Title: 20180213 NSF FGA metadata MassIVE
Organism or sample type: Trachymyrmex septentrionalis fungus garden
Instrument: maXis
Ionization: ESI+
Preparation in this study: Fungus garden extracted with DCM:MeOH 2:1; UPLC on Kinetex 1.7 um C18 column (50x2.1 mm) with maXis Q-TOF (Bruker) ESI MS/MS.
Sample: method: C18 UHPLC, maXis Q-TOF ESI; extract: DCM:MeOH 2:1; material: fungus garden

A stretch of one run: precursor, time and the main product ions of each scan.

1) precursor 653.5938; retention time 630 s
strong (>30%): 653.592
medium (5-30%): 367.366
weak (<5%): 123.116 158.955 161.093 226.044 243.935 368.372 369.407 374.275 432.111 499.968 570.907 572.574 583.025 587.303 651.053 651.421

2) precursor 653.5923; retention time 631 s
strong (>30%): 653.593
medium (5-30%): 123.078 368.974 373.284
weak (<5%): 198.018 272.974 304.988 309.098 346.935 351.340 359.262 420.397 451.231 545.216 583.499 605.591 609.583 651.522

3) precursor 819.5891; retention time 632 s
strong (>30%): 817.584
medium (5-30%): 206.125 220.173 226.059 256.032 333.006 343.201 439.186 483.011 534.942 593.350 651.435 684.377 685.410 705.442 749.016 749.526 779.011

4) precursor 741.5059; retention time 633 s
strong (>30%): 741.505
medium (5-30%): 120.963 149.142 198.975 391.249 391.282 392.285 549.505 687.147 739.445
weak (<5%): 149.036 200.107 207.126 269.176 278.989 431.315 457.037 560.315

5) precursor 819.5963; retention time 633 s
strong (>30%): 817.572 819.589
medium (5-30%): 156.099 158.122 158.959 179.108 204.071 277.030 298.172 372.894 401.076 477.324 481.261 587.420 685.444 705.443 707.469 815.564

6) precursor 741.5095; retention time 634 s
strong (>30%): 195.000 391.280 741.502
medium (5-30%): 120.961 132.988 145.996 164.019 176.991 198.975 299.282 300.987 337.105 523.492 564.521 577.516 638.928 738.452 739.544

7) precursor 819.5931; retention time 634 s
strong (>30%): 817.584 819.594
medium (5-30%): 135.008 170.078 220.939 290.981 339.986 512.954 542.056 568.135 604.532 643.530 681.278 685.471 705.451 707.471 779.004 815.556

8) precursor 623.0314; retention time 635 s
strong (>30%): 455.989 477.992 540.003 558.020 623.031
medium (5-30%): 274.934 288.926 290.923 331.954 333.934 351.960 393.971 395.979 413.978 475.999 494.013 541.006 559.032

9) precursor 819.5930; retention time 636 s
strong (>30%): 817.572 819.593
medium (5-30%): 121.101 311.043 377.266 403.205 468.146 551.161 610.034 628.976 707.470 762.486
weak (<5%): 167.056 217.099 334.099 551.064 583.085 749.043

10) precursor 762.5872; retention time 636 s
strong (>30%): 762.583
medium (5-30%): 101.072 184.900 290.218 310.191 352.130 372.967 393.272 421.162 464.253 475.313 494.348 528.345 603.951 604.459 606.463 607.466 651.460

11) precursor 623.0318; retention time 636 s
strong (>30%): 477.986 540.008 623.032
medium (5-30%): 125.989 331.952 333.945 351.956 354.935 391.981 393.970 395.971 411.978 415.975 455.987 475.989 541.016 558.016 621.467

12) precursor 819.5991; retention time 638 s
strong (>30%): 817.600 819.601
medium (5-30%): 144.015 150.038 190.964 240.963 245.037 271.918 299.123 301.203 396.248 577.450 591.516 692.514 702.373 705.458 765.539 816.566

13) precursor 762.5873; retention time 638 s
strong (>30%): 762.587
medium (5-30%): 217.102 246.188 309.138 362.195 372.247 380.203 492.327 494.351 495.350 504.402 538.332 604.458 606.478 607.484 650.465 733.510 756.983

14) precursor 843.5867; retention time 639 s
strong (>30%): 117.958 173.159 183.079 239.110 304.985 420.892 436.972 463.222 474.987 504.192 523.268 559.524 686.142 735.977 771.047 779.966 803.020 840.206

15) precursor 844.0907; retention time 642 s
strong (>30%): 844.096
medium (5-30%): 173.149 226.950 231.199 239.911 400.928 417.234 483.309 541.099 608.959 709.392 722.949 775.015 776.993 839.757 840.497 841.163 842.239

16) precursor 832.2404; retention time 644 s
strong (>30%): 355.076 356.068 765.527 765.561
medium (5-30%): 177.023 217.095 221.082 243.063 281.051 285.003 292.174 299.064 334.968 341.021 429.086 616.975 729.037 766.556

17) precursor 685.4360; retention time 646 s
strong (>30%): 239.094 341.019 429.083 685.436
medium (5-30%): 137.126 149.040 176.116 207.031 221.085 223.060 224.066 283.047 303.016 355.069 356.072 359.026 419.002 679.453

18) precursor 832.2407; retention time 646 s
strong (>30%): 225.041 239.093 355.068
medium (5-30%): 115.958 149.041 169.050 222.089 267.086 281.058 296.101 299.066 356.074 373.076 400.980 415.044 534.308 549.342 765.555

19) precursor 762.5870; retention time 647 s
strong (>30%): 762.587
medium (5-30%): 260.133 262.142 306.132 316.184 418.257 474.307 494.345 538.331 538.359 576.403 604.449 606.482 650.462 651.467
weak (<5%): 264.121 548.405 652.489

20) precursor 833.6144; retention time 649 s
strong (>30%): 267.086 285.091 833.608
medium (5-30%): 149.041 207.126 222.083 222.980 239.097 248.111 355.071 356.069 357.063 376.974 489.064 661.475 774.615 789.504 831.599

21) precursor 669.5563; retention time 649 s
strong (>30%): 373.284 669.550
medium (5-30%): 147.039 158.968 191.926 231.937 311.295 333.295 341.200 343.224 360.027 374.285 464.014 630.965 648.417 651.774 666.490
weak (<5%): 531.185

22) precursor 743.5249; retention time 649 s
strong (>30%): 195.001 743.517
medium (5-30%): 176.989 197.082 197.128 245.132 261.111 274.926 286.209 288.201 335.136 342.255 509.445 599.510 633.435 672.893 677.605 741.446

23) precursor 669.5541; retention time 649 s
strong (>30%): 373.280 669.556
medium (5-30%): 115.084 123.078 149.059 158.962 195.955 203.129 232.073 295.161 351.302 374.281 375.298 387.355 413.023 622.031 667.300 667.542

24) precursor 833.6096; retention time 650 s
strong (>30%): 221.079 267.083 285.098 833.611
medium (5-30%): 149.047 226.956 243.067 285.007 355.064 357.060 361.030 371.115 494.084 504.105 733.511 764.976 830.570 831.621

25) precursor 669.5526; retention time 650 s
strong (>30%): 669.562
medium (5-30%): 185.079 228.007 336.981 353.916 369.310 373.286 374.206 374.283 386.244 426.685 449.016 502.013 558.942 560.965 622.013 622.964 667.525

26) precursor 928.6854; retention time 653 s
strong (>30%): 928.689
medium (5-30%): 149.045 158.960 209.007 212.968 223.059 314.129 316.162 323.110 362.160 400.244 436.226 450.311 492.921 655.041 690.433 787.560 926.089

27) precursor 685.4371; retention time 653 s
strong (>30%): 685.435
medium (5-30%): 109.086 137.066 174.988 239.090 251.009 273.974 341.029 360.044 364.031 410.147 431.052 451.010 491.312 544.015 641.094 642.945 683.321

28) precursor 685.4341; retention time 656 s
strong (>30%): 685.436
medium (5-30%): 95.086 129.987 162.977 175.075 204.995 225.038 226.963 295.021 333.212 337.202 341.024 379.108 457.990 475.988 576.465 682.279 683.468

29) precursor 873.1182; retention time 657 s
strong (>30%): 99.075 873.129
medium (5-30%): 172.988 195.075 220.952 226.950 299.060 328.991 430.905 468.919 523.029 537.395 603.461 705.441 734.555 739.465 789.927 809.982

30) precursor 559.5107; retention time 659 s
strong (>30%): 559.519
medium (5-30%): 158.961 172.018 188.003 226.115 256.991 420.309 452.963 471.346 478.975 481.090 491.217 516.979 557.474

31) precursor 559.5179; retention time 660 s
strong (>30%): 559.517
medium (5-30%): 150.982 221.913 241.124 273.110 299.194 321.131 354.233 379.198 399.961 423.127 441.278 515.321 529.444 556.307

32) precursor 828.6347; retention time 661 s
strong (>30%): 391.281 392.286 828.642
medium (5-30%): 170.086 194.130 207.031 207.139 225.036 267.003 378.272 391.381 429.295 560.991 575.430 611.936 671.011 748.595 760.908

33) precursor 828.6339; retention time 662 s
strong (>30%): 391.279 828.628
medium (5-30%): 179.104 195.126 207.144 222.156 237.077 237.149 379.281 411.003 511.166 531.255 575.403 575.440 716.530 716.587 787.882 826.884

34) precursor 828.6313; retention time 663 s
strong (>30%): 391.285 828.637
medium (5-30%): 147.068 207.136 222.162 229.074 253.146 266.146 267.152 275.004 349.246 392.286 392.370 393.315 561.012 575.432 581.912 825.081

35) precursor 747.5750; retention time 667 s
strong (>30%): 747.575
medium (5-30%): 523.323 635.449 745.566
weak (<5%): 121.121 124.931 140.067 228.114 401.038 411.199 505.305 521.305 523.372 524.324 633.433 634.426 636.379 636.455

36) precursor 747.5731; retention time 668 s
strong (>30%): 747.575
medium (5-30%): 635.447 636.452 745.558
weak (<5%): 163.150 194.998 347.065 400.988 505.304 506.305 522.325 523.331 573.518 593.281 633.440 634.420 637.466 745.493

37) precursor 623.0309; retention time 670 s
strong (>30%): 540.007 558.007 623.036
medium (5-30%): 246.003 268.980 291.933 309.943 330.029 334.962 349.981 393.963 413.979 415.978 475.998 477.989 498.963 552.959 602.017

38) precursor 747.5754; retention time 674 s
strong (>30%): 633.428 745.551 747.565
medium (5-30%): 521.302 523.319 634.434 635.445 636.439
weak (<5%): 522.308 726.486 744.508

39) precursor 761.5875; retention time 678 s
strong (>30%): 761.592
medium (5-30%): 115.969 207.135 228.998 271.875 279.198 297.187 326.208 337.293 409.022 411.206 434.857 469.197 492.332 649.969 701.565 741.668 759.576

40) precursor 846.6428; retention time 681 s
strong (>30%): 846.639
medium (5-30%): 233.172 248.085 268.955 346.887 390.179 521.275 575.401 604.443 608.933 627.000 645.263 711.521 734.523 736.499 767.001 822.871 844.655

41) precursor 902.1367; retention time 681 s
strong (>30%): 226.947 235.179 265.962 368.767 533.007 569.018 598.913 633.017 661.016 737.054 763.008 769.324 774.936 837.078 899.651
medium (5-30%): 400.967 854.934 858.979

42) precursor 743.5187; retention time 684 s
strong (>30%): 104.993 117.958 251.083 254.861 255.060 347.176 355.132 388.248 551.486 552.491 607.087 619.259 632.495 662.990 674.536 723.003 740.433 741.464

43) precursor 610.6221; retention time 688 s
strong (>30%): 190.971 282.279 283.289 299.309 310.304 327.337 328.339 609.090
medium (5-30%): 133.972 158.960 281.292 309.323 311.312 415.185 477.184 566.565 588.400 608.758

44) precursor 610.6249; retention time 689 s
strong (>30%): 282.278 310.303
medium (5-30%): 159.976 184.878 226.949 247.048 270.963 281.286 283.281 299.300 300.306 309.328 311.308 327.341 328.339 341.202 475.006 608.745

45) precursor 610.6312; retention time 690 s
strong (>30%): 281.286 282.283 299.304 310.306 327.333
medium (5-30%): 130.884 138.034 140.974 175.033 281.258 283.280 284.255 300.317 309.322 457.277 567.319 608.728 608.758

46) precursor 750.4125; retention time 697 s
strong (>30%): 709.380 710.386 711.374 712.383
medium (5-30%): 190.088 240.941 256.253 360.156 415.237 446.972 453.083 471.167 565.040 565.124 659.262 709.314 709.500 748.477

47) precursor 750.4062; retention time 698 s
strong (>30%): 709.380 710.385 711.387
medium (5-30%): 712.377
weak (<5%): 121.102 204.979 617.116 681.277 693.359 711.281 713.385 748.554

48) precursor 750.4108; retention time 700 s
strong (>30%): 709.372 710.378 711.373
medium (5-30%): 712.375
weak (<5%): 693.337

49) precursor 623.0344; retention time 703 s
strong (>30%): 475.989 477.996 540.008 558.013 623.031
medium (5-30%): 115.086 209.121 289.941 294.956 352.934 393.969 395.969 413.970 416.976 476.985 478.992 540.992 620.350

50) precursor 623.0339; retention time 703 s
strong (>30%): 331.956 477.990 540.003 623.041
medium (5-30%): 175.032 186.962 200.951 289.937 351.960 393.971 396.955 413.976 414.960 455.986 476.008 538.039 541.015 602.015

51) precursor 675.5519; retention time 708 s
strong (>30%): 675.552
medium (5-30%): 117.958 158.964 167.009 242.043 294.940 317.114 388.093 561.448 563.425 567.207 589.096 596.019 607.473 629.987 631.388 655.478 673.542

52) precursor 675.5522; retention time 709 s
strong (>30%): 675.553
medium (5-30%): 158.957 226.946 252.878 258.899 307.192 325.119 328.027 349.076 430.997 461.007 463.163 563.411 563.449 587.996 614.516 635.043 672.619

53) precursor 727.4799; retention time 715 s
strong (>30%): 724.826 727.477
medium (5-30%): 128.018 164.016 176.064 273.181 443.320 445.226 449.015 503.935 653.989 683.469 685.406 687.430 725.167 725.506 725.594 725.856

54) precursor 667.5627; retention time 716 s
strong (>30%): 115.087 351.305 352.282 667.565
medium (5-30%): 98.058 159.070 201.011 278.012 308.282 333.300 335.294 353.280 369.313 387.336 419.180 617.388 648.091 665.422

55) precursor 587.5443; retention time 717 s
strong (>30%): 587.548
medium (5-30%): 144.003 167.991 227.105 293.010 380.119 383.014 403.974 449.003 463.243 467.282 519.275 542.250 570.405 584.272
weak (<5%): 234.149 584.511

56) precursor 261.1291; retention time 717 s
strong (>30%): 261.130
medium (5-30%): 146.946 189.066 190.136 240.863
weak (<5%): 221.863

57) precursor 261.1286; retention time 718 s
strong (>30%): 261.128
medium (5-30%): 128.843 203.886 210.886 214.097 218.128 220.126 232.856
weak (<5%): 107.081 192.870

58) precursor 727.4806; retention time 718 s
strong (>30%): 727.485
medium (5-30%): 112.991 161.010 186.996 190.972 194.997 235.094 252.966 373.087 429.789 563.498 599.408 603.527 623.985 643.607 685.434 725.169 725.809

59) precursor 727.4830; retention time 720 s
strong (>30%): 235.096 725.171 727.476
medium (5-30%): 124.934 158.948 164.009 226.045 346.991 412.935 423.133 525.028 561.530 643.016 645.118 685.456 724.819 725.463 725.835

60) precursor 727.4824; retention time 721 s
strong (>30%): 727.480
medium (5-30%): 163.143 190.938 235.094 295.161 347.193 385.229 587.483 588.406 655.374 657.546 685.421 685.456 686.440 724.837 725.171 725.506 725.826

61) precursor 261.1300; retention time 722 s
strong (>30%): 261.129
medium (5-30%): 118.961 184.098 189.090 215.029 219.122

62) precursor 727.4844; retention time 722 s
strong (>30%): 727.482
medium (5-30%): 158.980 176.995 217.050 217.101 234.114 235.100 385.243 424.123 563.510 685.426 686.424 687.032 704.468 724.862 724.985 725.171 725.494

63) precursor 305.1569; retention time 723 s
strong (>30%): 305.155
medium (5-30%): 124.961 170.962

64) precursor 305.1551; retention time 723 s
strong (>30%): 122.135 212.269 278.127

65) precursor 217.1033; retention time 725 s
strong (>30%): 217.105
medium (5-30%): 108.052 117.061 160.093 162.115 175.121 177.118 199.123 202.120 203.107
weak (<5%): 173.125

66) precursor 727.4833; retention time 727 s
strong (>30%): 727.474
medium (5-30%): 120.960 164.008 261.126 294.047 318.983 324.878 327.203 360.249 423.121 563.501 610.871 663.265 683.450 685.435 693.520 725.410 725.494

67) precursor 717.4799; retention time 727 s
strong (>30%): 195.000
medium (5-30%): 137.067 176.993 217.096 217.117 225.214 266.246 311.147 328.774 408.860 420.199 461.200 471.181 483.016 523.490 524.480 578.513 715.531

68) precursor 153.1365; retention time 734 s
strong (>30%): 153.136
medium (5-30%): 96.078 98.086 110.068 110.082 111.091 112.074 123.084 151.120
weak (<5%): 113.067 124.088 125.100 126.062

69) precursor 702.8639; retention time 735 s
strong (>30%): 226.951 563.503
medium (5-30%): 121.100 158.963 227.952 294.937 354.872 362.926 430.916 564.510
weak (<5%): 96.086 151.148 261.161 296.873 363.932 433.828 476.433 657.850

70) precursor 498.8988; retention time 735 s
strong (>30%): 158.964 226.950
medium (5-30%): 227.865 252.870 253.143 350.224 360.965 385.808 442.818 444.815 456.313
weak (<5%): 348.015

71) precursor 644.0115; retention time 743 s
strong (>30%): 644.008
medium (5-30%): 117.957 218.867 236.815 250.863 264.988 297.791 310.253 323.794 372.813 427.710 481.914 482.316 496.732 580.072 602.029 623.657 628.524

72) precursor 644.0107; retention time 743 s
strong (>30%): 644.015
medium (5-30%): 200.937 238.904 250.040 266.886 281.015 303.000 325.269 328.910 357.880 374.986 377.232 389.182 455.171 462.251 474.673 546.583 589.660

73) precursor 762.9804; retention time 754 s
strong (>30%): 602.029 677.963 695.971 721.956 739.959
medium (5-30%): 127.994 138.103 172.862 360.231 457.976 519.992 622.025 637.943 675.969 678.963 696.979 719.943 722.952

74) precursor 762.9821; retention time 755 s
strong (>30%): 602.042 677.967 695.973 721.958
medium (5-30%): 230.888 248.900 520.002 539.913 540.012 582.013 675.966 678.969 696.979 719.959 721.897 722.970 723.969 739.956
